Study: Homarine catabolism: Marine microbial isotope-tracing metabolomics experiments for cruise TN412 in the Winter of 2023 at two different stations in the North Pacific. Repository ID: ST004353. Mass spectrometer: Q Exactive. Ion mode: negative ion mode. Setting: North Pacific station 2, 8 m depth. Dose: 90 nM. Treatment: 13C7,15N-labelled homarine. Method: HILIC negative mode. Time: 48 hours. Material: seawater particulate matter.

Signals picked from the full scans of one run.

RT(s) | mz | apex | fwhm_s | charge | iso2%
669 | 89.969 | 2.1e5 | 16 | - | -
669 | 114.919 | 1.9e5 | 43 | - | -
669 | 197.973 | 1.2e5 | 15 | - | -
669 | 144.969 | 1.2e5 | 10 | - | -
669 | 301.983 | 8.7e4 | 7 | - | -
669 | 123.948 | 8.4e4 | 13 | - | -
669 | 125.945 | 7.9e4 | 13 | - | -
669 | 303.980 | 6.7e4 | 9 | - | -
669 | 354.986 | 5.3e4 | 12 | - | -
669 | 246.982 | 5.3e4 | 16 | - | -
669 | 462.990 | 4.1e4 | 12 | - | -
669 | 140.975 | 3.5e5 | 15 | - | -
669 | 74.939 | 2.2e5 | 19 | - | -
669 | 184.007 | 1.7e5 | 39 | - | -
669 | 330.482 | 5.6e4 | 11 | - | -
669 | 409.987 | 4.8e4 | 5 | - | -
670 | 96.921 | 3.1e5 | 8 | - | -
671 | 112.998 | 1.0e5 | 20 | - | -
672 | 126.903 | 2.7e5 | 34 | - | -
672 | 148.863 | 1.7e5 | 40 | - | -
672 | 236.114 | 5.2e4 | 8 | - | -
672 | 63.991 | 4.0e4 | 26 | - | -
673 | 226.073 | 3.9e4 | 20 | - | -
674 | 188.879 | 1.1e5 | 4 | - | -
674 | 113.923 | 1.1e5 | 34 | - | -
674 | 170.913 | 8.8e4 | 6 | - | -
674 | 186.882 | 7.9e4 | 6 | - | -
674 | 117.018 | 7.8e4 | 16 | - | -
674 | 168.916 | 7.5e4 | 5 | - | -
674 | 93.960 | 7.0e4 | 7 | - | -
674 | 286.107 | 6.8e4 | 9 | - | -
674 | 188.847 | 6.5e4 | 3 | - | -
674 | 118.050 | 5.2e4 | 10 | - | -
674 | 170.881 | 5.1e4 | 6 | - | -
675 | 94.956 | 2.1e5 | 8 | - | -
675 | 108.936 | 1.7e5 | 8 | - | -
675 | 159.905 | 1.6e5 | 6 | - | -
675 | 152.883 | 6.6e4 | 6 | - | -
675 | 190.877 | 6.5e4 | 6 | - | -
675 | 168.884 | 5.5e4 | 6 | - | -
